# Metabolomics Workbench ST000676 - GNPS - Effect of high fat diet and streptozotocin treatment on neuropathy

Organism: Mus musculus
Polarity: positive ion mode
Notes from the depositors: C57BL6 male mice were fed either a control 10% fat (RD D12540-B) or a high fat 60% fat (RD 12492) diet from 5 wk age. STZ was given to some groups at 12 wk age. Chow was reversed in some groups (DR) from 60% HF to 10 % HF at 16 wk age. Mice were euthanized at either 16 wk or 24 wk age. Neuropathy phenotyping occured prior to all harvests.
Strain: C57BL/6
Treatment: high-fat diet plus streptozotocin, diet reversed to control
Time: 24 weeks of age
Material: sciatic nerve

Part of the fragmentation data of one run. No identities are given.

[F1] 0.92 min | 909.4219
dominant, over 40%:
495.215
intermediate, 10 to 40%:
453.167, 909.422
minor, up to 10%:
437.197, 495.154

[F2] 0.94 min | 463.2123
dominant, over 40%:
463.212
intermediate, 10 to 40%:
59.063
minor, up to 10%:
119.083, 119.093, 120.086, 121.102, 136.079, 148.060, 207.034, 227.023, 342.018, 365.133, 381.087, 381.111, 381.179, 403.122, 403.219, 418.215, 418.227, 421.183, 422.183, 422.233, 428.230, 428.302, 433.192, 446.114, 446.153, 446.257

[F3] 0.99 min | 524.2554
dominant, over 40%:
451.164
intermediate, 10 to 40%:
395.099, 507.228, 524.256
minor, up to 10%:
331.132, 377.092, 387.191, 433.153

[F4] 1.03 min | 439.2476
dominant, over 40%:
119.085, 261.110, 439.243
intermediate, 10 to 40%:
133.066
minor, up to 10%:
83.048, 111.044, 113.060, 177.090, 263.125, 305.178, 319.155, 338.212

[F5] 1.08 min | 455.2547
dominant, over 40%:
455.255
intermediate, 10 to 40%:
59.063
minor, up to 10%:
263.134, 283.280, 314.237, 395.166, 397.196, 453.730

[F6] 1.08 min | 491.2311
dominant, over 40%:
491.232
minor, up to 10%:
59.062, 119.084, 153.146, 370.971, 409.172, 431.189, 432.204, 432.226, 456.248, 456.346, 474.299

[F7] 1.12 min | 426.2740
dominant, over 40%:
426.276
intermediate, 10 to 40%:
88.112, 285.241
minor, up to 10%:
102.132, 119.084, 120.091, 133.064, 134.068, 135.076, 137.129, 152.075, 158.108, 159.116, 160.122, 170.119, 187.111, 188.115, 233.127, 247.124, 254.246, 276.176, 283.178, 292.156, 292.173, 313.143, 325.088, 365.218, 391.307, 409.211, 409.278, 409.327

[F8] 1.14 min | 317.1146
dominant, over 40%:
282.249, 317.114
intermediate, 10 to 40%:
300.261
minor, up to 10%:
57.070, 67.056, 71.087, 81.072, 84.091, 88.111, 95.088, 98.105, 109.101, 110.104, 133.098, 135.111, 137.130, 142.132, 151.144, 155.142, 170.160, 176.163, 179.179, 180.182, 194.161, 196.948, 214.955, 236.243, 236.258, 246.229, 254.252, 256.966, 263.232, 264.238, 281.247, 282.213, 299.263

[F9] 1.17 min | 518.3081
dominant, over 40%:
415.210, 421.352, 427.209, 438.380
intermediate, 10 to 40%:
119.085, 135.079, 184.074, 427.236, 501.280
minor, up to 10%:
88.115, 103.085, 103.135, 104.105, 117.064, 120.086, 129.051, 133.086, 147.066, 281.144, 293.143, 295.110, 295.125, 297.120, 397.193, 421.378, 436.154, 438.410, 471.275, 472.224, 483.338, 500.296, 500.320, 501.216, 501.304

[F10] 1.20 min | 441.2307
dominant, over 40%:
441.232
intermediate, 10 to 40%:
59.062, 119.087, 424.335
minor, up to 10%:
57.071, 71.085, 88.113, 89.062, 133.084, 216.949, 230.228, 243.095, 284.186, 321.131, 321.235, 359.207, 381.105, 383.322, 423.262, 424.225, 424.244

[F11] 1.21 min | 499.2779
dominant, over 40%:
499.280
intermediate, 10 to 40%:
59.062, 328.212
minor, up to 10%:
88.114, 100.114, 101.110, 102.130, 103.081, 103.091, 103.131, 119.085, 133.094, 135.097, 177.110, 221.136, 284.180, 288.161, 301.130, 313.278, 327.216, 335.116, 373.967, 412.261, 464.337, 482.381

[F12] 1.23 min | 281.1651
dominant, over 40%:
149.022, 150.026, 151.027
intermediate, 10 to 40%:
207.092, 281.163
minor, up to 10%:
57.074, 121.030, 122.029, 123.030, 135.082, 205.088, 206.086, 253.252, 263.207

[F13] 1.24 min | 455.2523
dominant, over 40%:
455.246
intermediate, 10 to 40%:
59.062, 119.085
minor, up to 10%:
133.064, 187.104, 263.128, 279.131, 314.245, 396.275, 397.190, 414.269, 420.304

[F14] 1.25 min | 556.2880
dominant, over 40%:
556.289
intermediate, 10 to 40%:
257.138, 273.134, 380.145, 398.155, 415.270, 522.282
minor, up to 10%:
102.128, 133.083, 142.026, 144.039, 155.105, 157.045, 171.063, 177.113, 185.078, 199.094, 213.121, 214.139, 225.040, 226.044, 227.125, 228.138, 229.145, 266.150, 268.126, 285.058, 354.131, 369.158, 371.230, 397.145, 414.154, 415.293, 496.182, 521.401, 539.444

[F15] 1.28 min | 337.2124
dominant, over 40%:
59.063, 337.210
minor, up to 10%:
131.082, 133.064, 159.115, 187.109, 216.948, 277.205, 279.097, 281.135, 301.156, 319.216

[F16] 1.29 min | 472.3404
dominant, over 40%:
455.242, 472.342
intermediate, 10 to 40%:
119.085
minor, up to 10%:
85.030, 133.064, 171.114, 187.096, 263.129, 279.125, 397.206, 427.208, 431.183

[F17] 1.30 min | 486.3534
dominant, over 40%:
486.353
intermediate, 10 to 40%:
88.113, 399.269, 427.227
minor, up to 10%:
59.060, 59.067, 71.063, 102.123, 119.085, 133.066, 173.137, 216.052, 272.268, 313.284, 365.198, 383.294, 419.306, 427.209, 433.333, 437.223, 441.223, 451.243, 451.273, 451.291, 469.181, 469.272, 469.356

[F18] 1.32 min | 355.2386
dominant, over 40%:
59.062, 355.234
minor, up to 10%:
88.109, 119.082, 130.945, 133.066, 159.116, 165.066, 167.085, 171.115, 175.010, 199.080, 205.082, 221.107, 221.122, 229.035, 268.256, 282.138, 292.236, 294.873, 295.190, 299.133, 299.163, 323.186, 323.216, 338.227, 338.292, 338.354

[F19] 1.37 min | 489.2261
dominant, over 40%:
489.227
intermediate, 10 to 40%:
59.063, 416.213, 472.279
minor, up to 10%:
105.072, 119.084, 120.085, 120.095, 129.057, 133.066, 134.067, 135.082, 136.083, 151.074, 177.120, 178.130, 231.102, 232.098, 234.122, 249.113, 250.113, 281.131, 309.165, 309.177, 310.166, 310.181, 375.111, 392.351, 415.213, 415.233, 426.232, 429.292, 431.176, 444.333, 454.339, 471.256

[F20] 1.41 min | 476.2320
dominant, over 40%:
431.171, 476.232
minor, up to 10%:
223.049, 375.113, 435.106, 459.269

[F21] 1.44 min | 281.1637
dominant, over 40%:
149.023, 150.027, 151.028
intermediate, 10 to 40%:
206.089, 207.090, 281.167
minor, up to 10%:
121.029, 123.031, 205.086

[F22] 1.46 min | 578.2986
dominant, over 40%:
451.167, 518.358, 561.280, 578.298
intermediate, 10 to 40%:
119.081, 350.164, 395.108, 517.353, 520.337, 520.368, 561.258
minor, up to 10%:
132.139, 147.079, 164.114, 165.021, 165.030, 283.226, 300.224, 300.258, 339.036, 349.160, 415.290, 437.277, 451.201, 479.383, 481.392, 496.379, 498.421, 498.448, 518.264, 518.405, 520.316, 535.255, 536.360

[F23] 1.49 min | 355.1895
dominant, over 40%:
273.180, 355.195
intermediate, 10 to 40%:
59.064, 119.086, 144.089, 159.118, 221.115, 254.185, 323.253
minor, up to 10%:
91.050, 102.124, 104.991, 117.069, 133.065, 135.119, 145.101, 149.022, 163.104, 166.077, 186.998, 187.113, 188.108, 188.119, 191.106, 195.118, 199.075, 205.117, 265.049, 279.159, 291.228, 319.271

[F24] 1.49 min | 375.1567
dominant, over 40%:
157.100, 173.056, 375.158
intermediate, 10 to 40%:
142.077, 225.086
minor, up to 10%:
59.065, 89.069, 97.078, 119.080, 129.071, 133.067, 133.087, 141.069, 203.142, 221.147, 223.046, 256.246, 274.171, 274.188, 282.687, 292.169, 326.252, 329.138, 334.208, 340.283, 358.271

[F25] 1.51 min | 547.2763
dominant, over 40%:
547.274
intermediate, 10 to 40%:
530.376
minor, up to 10%:
59.062, 71.087, 119.085, 151.074, 166.097, 184.075, 185.069, 185.076, 191.108, 247.203, 248.201, 279.115, 291.231, 292.236, 383.145, 401.173, 403.231, 404.229, 427.140, 437.185, 487.291, 529.271, 529.335, 529.368, 545.527, 545.641

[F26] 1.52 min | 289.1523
dominant, over 40%:
129.126, 227.195, 231.254, 254.225, 271.209, 272.260
intermediate, 10 to 40%:
57.071, 59.063, 111.118, 119.085, 122.105, 144.932, 159.082, 162.136, 228.996, 229.151, 236.205, 236.217, 240.197, 240.212, 254.139, 254.212, 271.164, 271.241, 272.229
minor, up to 10%:
98.971, 113.093, 148.122, 226.177, 271.186

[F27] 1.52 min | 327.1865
dominant, over 40%:
267.162
intermediate, 10 to 40%:
98.983, 119.085, 174.992, 250.997
minor, up to 10%:
59.063, 103.037, 152.063, 153.070, 215.026, 227.092, 228.097, 229.103, 233.029, 251.045, 268.173, 277.210, 285.167, 286.177, 291.268, 295.226, 309.275, 309.291, 310.178, 310.237

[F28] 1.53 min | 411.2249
dominant, over 40%:
59.062, 307.155, 394.322
intermediate, 10 to 40%:
133.065, 135.078, 147.084, 149.097, 177.106, 207.100, 221.120, 277.146, 349.176, 349.192, 351.171, 351.215, 393.318, 393.333, 394.341
minor, up to 10%:
89.063, 101.025, 119.084, 119.093, 133.086, 155.183, 163.111, 213.134, 263.124, 263.143, 277.163, 281.162, 319.270, 349.206, 375.259, 393.310, 394.288

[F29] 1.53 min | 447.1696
dominant, over 40%:
447.166
intermediate, 10 to 40%:
267.161, 327.186
minor, up to 10%:
59.064, 83.052, 98.974, 119.083, 147.117, 159.001, 215.146, 223.050, 241.060, 241.200, 259.013, 266.319, 268.169, 271.202, 279.113, 279.127, 281.009, 285.168, 297.120, 335.042, 335.176, 387.114, 387.208, 387.239, 391.102, 417.229

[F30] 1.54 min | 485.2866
dominant, over 40%:
425.155, 485.281
intermediate, 10 to 40%:
71.062, 119.086, 189.161
minor, up to 10%:
59.064, 88.114, 120.087, 215.030, 365.221, 365.242, 425.125, 425.297, 443.074, 468.238

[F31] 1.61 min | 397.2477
dominant, over 40%:
397.249
intermediate, 10 to 40%:
59.063
minor, up to 10%:
88.109, 119.029, 119.086, 128.952, 133.066, 135.083, 135.120, 149.096, 171.119, 173.135, 207.098, 256.961, 263.130, 271.150, 276.169, 296.185, 309.201, 339.175, 362.302, 379.322

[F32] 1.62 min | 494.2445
dominant, over 40%:
229.002, 435.170, 477.214
intermediate, 10 to 40%:
183.041, 353.271, 379.112
minor, up to 10%:
117.009, 147.019, 165.032, 271.043, 361.102, 434.240, 453.191, 462.302, 476.236

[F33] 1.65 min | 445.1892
dominant, over 40%:
445.189
intermediate, 10 to 40%:
389.129
minor, up to 10%:
59.062, 85.030, 133.062, 147.118, 156.988, 159.074, 175.026, 175.045, 193.045, 205.041, 213.167, 215.143, 215.156, 223.052, 239.016, 241.054, 241.070, 257.040, 267.118, 271.203, 279.114, 297.123, 333.062, 335.179, 368.295, 389.174

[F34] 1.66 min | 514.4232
dominant, over 40%:
514.420
intermediate, 10 to 40%:
328.203, 329.207
minor, up to 10%:
89.060, 90.064, 100.113, 119.084, 133.086, 134.090, 135.089, 177.110, 178.114, 179.115, 219.177, 240.156, 265.171, 283.183, 284.176, 285.175, 327.203, 406.248, 414.762, 415.201, 458.157, 469.256, 497.290, 497.392

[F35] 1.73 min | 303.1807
dominant, over 40%:
254.224, 268.235, 285.164
intermediate, 10 to 40%:
88.121, 121.013, 121.022, 121.105, 133.072, 142.088, 191.089, 198.925, 203.092, 268.197, 286.177, 286.236, 286.273, 303.180
minor, up to 10%:
55.060, 59.058, 79.056, 95.090, 118.995, 211.124, 218.209, 226.218, 258.132

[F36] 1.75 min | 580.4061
dominant, over 40%:
522.352
intermediate, 10 to 40%:
184.072, 301.140, 302.145, 531.269, 580.403
minor, up to 10%:
119.084, 149.095, 457.203, 459.204, 497.084, 504.338, 518.251, 520.271, 539.133

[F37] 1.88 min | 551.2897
dominant, over 40%:
551.292
intermediate, 10 to 40%:
184.073
minor, up to 10%:
59.061, 60.067, 119.085, 120.087, 137.071, 183.038, 185.074, 223.131, 229.003, 230.009, 259.171, 272.262, 273.264, 280.115, 435.170, 435.184, 436.164, 436.179, 436.199, 437.184, 492.229, 495.253, 534.285, 534.314

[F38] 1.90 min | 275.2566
dominant, over 40%:
256.963
intermediate, 10 to 40%:
107.067, 107.079, 113.950, 154.980, 163.114, 174.007, 215.031, 215.077, 216.144, 219.178, 233.101, 258.133, 275.256
minor, up to 10%:
89.061, 98.975, 107.062, 155.003, 176.161, 201.082, 258.174

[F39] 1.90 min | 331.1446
dominant, over 40%:
220.124, 235.147
intermediate, 10 to 40%:
331.143
minor, up to 10%:
98.984, 149.024, 150.027, 205.101, 219.117, 223.146, 313.133, 314.151

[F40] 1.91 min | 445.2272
dominant, over 40%:
445.227
minor, up to 10%:
59.061, 85.032, 109.042, 145.042, 149.038, 154.999, 161.096, 175.083, 177.046, 185.112, 207.055, 225.067, 239.057, 265.267, 267.214, 301.141, 337.199, 367.296, 368.282, 377.270, 385.338, 396.312, 400.200
